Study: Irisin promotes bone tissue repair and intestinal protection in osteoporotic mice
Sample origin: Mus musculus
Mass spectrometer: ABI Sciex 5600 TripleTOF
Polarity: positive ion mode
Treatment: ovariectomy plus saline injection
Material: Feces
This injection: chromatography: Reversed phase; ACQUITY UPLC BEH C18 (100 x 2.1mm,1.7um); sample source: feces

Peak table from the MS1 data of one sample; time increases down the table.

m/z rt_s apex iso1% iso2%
90.092 76 7.2e5 - -
142.098 76 4.6e6 - -
115.051 76 4.3e6 - -
256.093 76 2.3e6 - -
194.140 76 1.8e6 - -
160.145 76 1.8e6 - -
222.080 76 1.6e6 - -
236.150 76 1.3e6 - -
244.118 76 1.3e6 - -
232.130 76 1.2e6 - -
220.183 76 8.4e5 - -
114.074 76 7.0e5 - -
82.538 77 2.1e6 - -
164.057 77 1.8e6 - -
161.597 77 1.5e6 - -
218.114 77 1.5e6 - -
120.023 77 1.0e6 - -
306.166 77 7.9e5 - -
159.149 78 4.5e6 - -
132.097 78 2.2e6 - -
172.108 78 1.6e6 - -
82.014 78 7.2e5 - -
158.081 78 3.8e6 - -
212.103 78 1.5e6 - -
288.156 78 9.0e5 - -
346.092 78 8.8e5 - -
408.223 79 5.2e6 18 -
314.124 79 3.1e6 17 -
226.155 79 2.0e6 - -
426.234 79 1.7e6 - -
221.092 79 1.6e6 - -
252.073 79 1.2e6 - -
170.093 80 1.7e6 - -
129.103 80 1.2e6 - -
497.198 80 1.2e6 - -
198.008 80 1.2e6 - -
202.144 80 1.1e6 - -
99.078 80 9.2e5 - -
83.086 80 9.2e5 - -
231.080 80 8.5e5 - -
